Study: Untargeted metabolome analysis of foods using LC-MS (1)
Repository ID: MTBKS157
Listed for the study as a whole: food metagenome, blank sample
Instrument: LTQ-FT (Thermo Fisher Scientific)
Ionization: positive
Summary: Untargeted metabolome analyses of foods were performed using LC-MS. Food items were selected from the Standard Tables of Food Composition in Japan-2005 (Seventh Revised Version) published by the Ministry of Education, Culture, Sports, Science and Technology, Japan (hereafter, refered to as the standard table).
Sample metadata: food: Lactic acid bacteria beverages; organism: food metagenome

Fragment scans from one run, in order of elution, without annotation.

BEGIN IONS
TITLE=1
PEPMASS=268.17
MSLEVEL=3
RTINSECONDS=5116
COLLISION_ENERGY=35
212.055 999
252.032 76
END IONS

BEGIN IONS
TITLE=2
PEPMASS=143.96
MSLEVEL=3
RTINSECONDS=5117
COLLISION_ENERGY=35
125.914 999
END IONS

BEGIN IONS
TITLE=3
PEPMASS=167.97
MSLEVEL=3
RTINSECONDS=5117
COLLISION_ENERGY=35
109.978 999
126.093 830
137.917 207
149.879 125
70.125 115
END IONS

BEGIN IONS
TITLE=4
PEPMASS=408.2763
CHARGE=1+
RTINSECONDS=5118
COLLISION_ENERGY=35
390.257 999
341.227 604
372.699 538
322.388 466
211.265 254
364.990 177
125.081 151
END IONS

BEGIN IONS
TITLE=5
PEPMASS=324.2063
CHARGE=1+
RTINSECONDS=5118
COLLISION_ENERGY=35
268.221 999
END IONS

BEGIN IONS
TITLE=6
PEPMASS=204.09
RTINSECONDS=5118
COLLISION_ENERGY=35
143.899 999
167.978 968
113.980 678
186.013 549
125.992 439
137.999 249
156.009 238
95.861 126
127.005 66
83.969 50
END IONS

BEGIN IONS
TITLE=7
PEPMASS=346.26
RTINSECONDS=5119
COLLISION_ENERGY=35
275.281 999
328.084 915
279.297 886
329.019 725
310.258 408
148.951 315
310.881 283
314.908 263
194.956 237
297.043 211
END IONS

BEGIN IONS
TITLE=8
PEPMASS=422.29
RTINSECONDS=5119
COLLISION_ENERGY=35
372.969 999
404.196 615
413.495 499
281.060 425
355.358 402
265.219 400
391.202 265
247.159 241
386.992 235
337.326 228
END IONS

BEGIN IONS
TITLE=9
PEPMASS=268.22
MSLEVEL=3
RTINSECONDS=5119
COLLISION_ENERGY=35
212.127 999
252.219 83
END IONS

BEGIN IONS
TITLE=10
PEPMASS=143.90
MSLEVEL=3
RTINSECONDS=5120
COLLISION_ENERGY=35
125.917 999
END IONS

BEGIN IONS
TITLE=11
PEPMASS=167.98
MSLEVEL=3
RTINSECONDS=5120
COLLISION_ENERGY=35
109.992 999
150.026 866
126.015 745
108.820 106
140.145 91
80.022 87
127.059 87
121.680 55
84.946 47
END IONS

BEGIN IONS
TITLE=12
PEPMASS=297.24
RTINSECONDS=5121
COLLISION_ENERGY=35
279.162 999
239.141 97
242.875 92
261.078 63
197.108 55
237.122 47
END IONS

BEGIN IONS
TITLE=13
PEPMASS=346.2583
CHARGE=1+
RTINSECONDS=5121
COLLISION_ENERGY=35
328.204 999
329.155 814
227.147 376
239.140 272
140.927 249
197.203 234
249.099 221
241.119 203
296.844 202
152.837 201
END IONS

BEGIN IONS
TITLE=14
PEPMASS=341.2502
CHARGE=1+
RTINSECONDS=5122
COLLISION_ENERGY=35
325.307 999
247.109 64
END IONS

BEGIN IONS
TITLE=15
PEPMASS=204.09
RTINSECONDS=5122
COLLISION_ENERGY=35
143.956 999
167.952 688
125.973 405
113.995 388
185.982 365
138.002 246
155.977 141
95.912 99
149.915 92
126.983 57
END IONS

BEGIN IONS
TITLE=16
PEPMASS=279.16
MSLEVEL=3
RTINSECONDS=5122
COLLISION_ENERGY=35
221.298 999
261.127 977
243.240 545
237.196 488
134.995 303
161.008 302
146.875 297
251.304 236
201.196 205
159.145 197
END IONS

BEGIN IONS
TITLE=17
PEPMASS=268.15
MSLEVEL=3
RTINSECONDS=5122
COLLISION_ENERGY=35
212.046 999
252.111 93
END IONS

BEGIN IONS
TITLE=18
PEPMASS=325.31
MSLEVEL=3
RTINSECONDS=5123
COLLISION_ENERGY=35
307.230 999
247.214 141
131.013 100
123.013 99
195.304 80
163.100 70
225.093 65
228.988 64
185.150 55
210.988 53
END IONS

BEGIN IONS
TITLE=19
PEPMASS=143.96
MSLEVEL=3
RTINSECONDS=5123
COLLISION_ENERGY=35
125.957 999
END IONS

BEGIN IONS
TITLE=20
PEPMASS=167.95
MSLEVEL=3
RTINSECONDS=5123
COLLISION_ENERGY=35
149.977 999
126.001 575
110.032 130
127.106 81
138.094 68
108.996 53
END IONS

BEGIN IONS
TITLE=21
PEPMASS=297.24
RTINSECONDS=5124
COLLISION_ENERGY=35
279.236 999
261.115 101
239.157 82
243.006 70
237.257 49
225.056 41
END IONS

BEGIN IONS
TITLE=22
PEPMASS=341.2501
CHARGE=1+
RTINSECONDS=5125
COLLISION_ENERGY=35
325.259 999
307.334 74
324.241 57
END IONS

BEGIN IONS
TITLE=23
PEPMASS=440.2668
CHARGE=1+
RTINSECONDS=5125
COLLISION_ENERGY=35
422.309 999
404.474 332
353.324 233
394.148 232
402.179 179
181.058 163
219.271 136
381.138 131
165.087 118
398.799 106
END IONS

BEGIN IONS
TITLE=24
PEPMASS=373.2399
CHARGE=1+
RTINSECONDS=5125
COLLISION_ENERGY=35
355.181 999
279.196 250
356.230 130
282.689 120
337.085 107
281.327 99
327.127 76
273.127 69
243.156 66
161.018 63
END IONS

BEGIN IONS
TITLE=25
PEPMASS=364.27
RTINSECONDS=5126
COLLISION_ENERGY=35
346.197 999
347.094 778
305.118 493
329.125 385
178.977 207
277.254 182
355.307 181
319.138 170
245.300 149
165.197 136
END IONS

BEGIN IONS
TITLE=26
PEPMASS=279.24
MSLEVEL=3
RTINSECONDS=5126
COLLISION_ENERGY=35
261.199 999
243.196 457
221.210 376
237.239 251
203.066 213
169.195 201
137.010 157
183.049 123
120.988 99
163.106 88
END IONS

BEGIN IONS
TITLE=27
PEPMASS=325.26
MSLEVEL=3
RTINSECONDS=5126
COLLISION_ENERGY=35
307.322 999
247.297 383
131.054 76
297.264 70
171.024 64
149.386 55
197.112 50
182.783 46
294.372 40
END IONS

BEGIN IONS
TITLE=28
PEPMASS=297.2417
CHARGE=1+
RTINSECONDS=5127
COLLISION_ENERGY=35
279.177 999
239.136 75
242.926 50
261.046 48
END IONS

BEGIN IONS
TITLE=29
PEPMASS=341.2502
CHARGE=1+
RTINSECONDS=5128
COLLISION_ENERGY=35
325.209 999
307.317 47
END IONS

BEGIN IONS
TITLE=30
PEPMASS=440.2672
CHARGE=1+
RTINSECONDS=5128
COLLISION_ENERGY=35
422.494 999
421.815 728
423.334 332
409.217 223
405.062 209
403.096 199
391.350 151
353.393 135
142.984 109
390.321 91
END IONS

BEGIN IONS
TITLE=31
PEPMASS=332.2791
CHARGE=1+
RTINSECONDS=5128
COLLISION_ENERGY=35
313.947 999
314.962 912
297.280 879
279.299 525
296.297 494
291.110 411
225.232 409
177.015 406
301.189 330
238.020 244
END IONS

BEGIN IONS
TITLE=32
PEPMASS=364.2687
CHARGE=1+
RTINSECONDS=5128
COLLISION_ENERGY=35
305.118 999
346.191 570
347.130 563
165.031 269
329.064 190
288.093 176
194.165 172
332.856 146
251.907 125
284.333 121
END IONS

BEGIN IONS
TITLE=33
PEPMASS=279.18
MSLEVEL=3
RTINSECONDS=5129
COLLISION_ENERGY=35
261.247 999
221.123 460
94.984 245
243.279 226
183.017 194
147.237 156
237.446 130
233.362 110
139.054 109
166.947 102
END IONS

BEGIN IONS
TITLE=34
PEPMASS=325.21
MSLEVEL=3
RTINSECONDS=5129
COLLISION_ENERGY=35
307.232 999
247.171 265
171.112 179
183.041 115
185.088 100
297.265 71
219.155 65
169.147 62
175.299 57
245.225 50
END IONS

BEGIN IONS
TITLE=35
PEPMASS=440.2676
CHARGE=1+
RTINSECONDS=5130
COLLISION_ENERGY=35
422.005 999
391.205 560
375.775 512
202.853 343
394.451 302
350.740 272
414.201 256
353.327 208
403.460 191
338.274 173
END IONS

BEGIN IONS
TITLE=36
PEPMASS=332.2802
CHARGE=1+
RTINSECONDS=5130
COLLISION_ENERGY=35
315.060 999
314.142 349
182.787 330
279.265 314
300.893 229
239.180 205
296.270 181
269.054 155
288.249 147
265.033 134
END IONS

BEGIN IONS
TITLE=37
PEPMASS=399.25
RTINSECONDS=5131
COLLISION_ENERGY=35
381.306 999
283.214 299
297.197 295
311.204 262
353.075 173
313.118 140
255.260 122
269.134 97
285.322 94
339.276 94
END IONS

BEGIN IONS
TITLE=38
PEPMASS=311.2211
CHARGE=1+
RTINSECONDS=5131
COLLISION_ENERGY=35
293.275 999
275.244 146
253.121 100
251.250 73
211.139 44
END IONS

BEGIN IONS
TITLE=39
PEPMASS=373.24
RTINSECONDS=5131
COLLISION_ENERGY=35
355.306 999
281.295 150
279.111 124
358.254 119
354.333 117
337.412 116
160.972 105
283.354 95
342.912 77
364.308 70
END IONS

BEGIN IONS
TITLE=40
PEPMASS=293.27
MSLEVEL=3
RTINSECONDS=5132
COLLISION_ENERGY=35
275.184 999
251.035 171
235.146 157
233.444 135
217.117 121
175.060 98
221.031 91
153.112 71
276.142 68
184.092 60
END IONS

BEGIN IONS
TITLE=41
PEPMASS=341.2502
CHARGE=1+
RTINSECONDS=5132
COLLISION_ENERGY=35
323.197 999
END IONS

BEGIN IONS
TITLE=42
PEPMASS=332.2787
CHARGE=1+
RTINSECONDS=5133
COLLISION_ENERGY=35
315.167 999
314.316 466
283.106 418
301.069 358
211.156 356
255.148 236
151.961 224
244.210 216
112.952 190
258.216 186
END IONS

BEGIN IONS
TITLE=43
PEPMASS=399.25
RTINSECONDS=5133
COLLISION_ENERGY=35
381.339 999
283.219 181
275.151 150
269.123 134
311.206 121
253.000 106
339.171 101
241.231 100
313.249 92
363.238 81
END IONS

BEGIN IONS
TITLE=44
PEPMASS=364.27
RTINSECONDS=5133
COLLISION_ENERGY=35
305.360 999
346.387 925
347.128 600
314.850 263
321.293 192
139.012 133
275.716 125
329.073 122
344.421 120
282.715 108
END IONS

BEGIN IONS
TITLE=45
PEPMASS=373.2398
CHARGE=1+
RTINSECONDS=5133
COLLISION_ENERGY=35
355.224 999
279.161 303
283.115 91
355.870 79
280.994 76
161.100 62
123.115 61
221.917 60
173.101 56
269.272 56
END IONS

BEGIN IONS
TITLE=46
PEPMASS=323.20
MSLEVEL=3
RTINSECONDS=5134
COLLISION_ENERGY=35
305.220 999
183.124 494
168.995 203
287.392 199
245.097 165
295.350 129
197.112 112
247.362 107
277.378 86
211.142 83
END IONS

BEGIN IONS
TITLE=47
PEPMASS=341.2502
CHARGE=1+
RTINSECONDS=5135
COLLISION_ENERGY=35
323.262 999
247.268 77
END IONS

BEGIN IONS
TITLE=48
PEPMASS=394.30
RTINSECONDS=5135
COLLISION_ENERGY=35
341.233 999
329.245 257
377.161 211
376.069 173
280.204 149
357.946 141
323.296 120
293.146 76
265.220 64
182.221 62
END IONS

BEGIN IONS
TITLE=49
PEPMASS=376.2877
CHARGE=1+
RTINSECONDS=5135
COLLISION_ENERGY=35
341.281 999
358.894 591
358.092 308
327.200 170
345.164 97
153.135 95
316.242 84
271.108 81
287.040 70
225.048 43
END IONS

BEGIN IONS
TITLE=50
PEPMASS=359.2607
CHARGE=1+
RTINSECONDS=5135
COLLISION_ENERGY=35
341.255 999
251.191 149
323.171 51
END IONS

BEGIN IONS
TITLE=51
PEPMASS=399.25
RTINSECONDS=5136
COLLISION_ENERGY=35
381.230 999
269.310 403
267.946 391
241.149 220
237.257 201
313.329 192
382.126 175
318.297 159
285.044 147
310.932 129
END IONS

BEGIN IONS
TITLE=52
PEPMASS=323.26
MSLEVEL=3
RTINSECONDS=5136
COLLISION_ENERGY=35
305.293 999
247.253 732
197.154 687
287.224 410
168.984 368
245.245 348
183.016 340
255.137 164
179.311 137
140.957 134
END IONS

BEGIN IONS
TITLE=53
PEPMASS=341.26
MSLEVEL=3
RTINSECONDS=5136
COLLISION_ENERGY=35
323.333 999
251.357 394
173.220 195
197.053 187
151.203 162
211.293 162
118.950 151
163.482 112
305.223 106
247.397 103
END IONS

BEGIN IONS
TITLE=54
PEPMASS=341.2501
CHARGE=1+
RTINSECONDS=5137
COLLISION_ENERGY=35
323.300 999
247.177 63
END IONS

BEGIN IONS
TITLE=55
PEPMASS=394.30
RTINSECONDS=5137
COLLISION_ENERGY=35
341.175 999
376.152 599
378.438 238
377.235 191
257.157 171
159.198 163
227.047 144
301.013 128
358.744 115
363.221 113
END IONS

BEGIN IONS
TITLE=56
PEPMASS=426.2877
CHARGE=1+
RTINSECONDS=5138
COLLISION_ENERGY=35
408.365 999
390.823 411
409.175 155
411.712 155
249.191 137
377.406 132
253.196 131
213.193 98
251.882 83
335.131 79
END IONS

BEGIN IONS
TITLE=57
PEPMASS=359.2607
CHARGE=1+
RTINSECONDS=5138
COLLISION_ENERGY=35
341.333 999
251.179 163
340.697 73
265.223 67
END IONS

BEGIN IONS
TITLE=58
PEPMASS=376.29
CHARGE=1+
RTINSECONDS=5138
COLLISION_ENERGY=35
341.354 999
359.191 513
327.246 393
358.226 262
339.163 91
345.129 81
125.124 70
319.159 69
207.093 66
187.060 52
END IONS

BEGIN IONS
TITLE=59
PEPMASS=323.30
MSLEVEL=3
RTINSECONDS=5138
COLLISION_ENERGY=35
305.255 999
183.176 738
247.324 539
197.065 434
169.074 329
295.124 318
245.251 299
287.364 247
227.110 193
191.013 170
END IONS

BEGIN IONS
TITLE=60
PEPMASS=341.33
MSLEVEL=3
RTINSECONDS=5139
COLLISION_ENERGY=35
323.206 999
233.340 274
338.305 162
148.811 155
247.363 155
135.029 83
251.251 50
END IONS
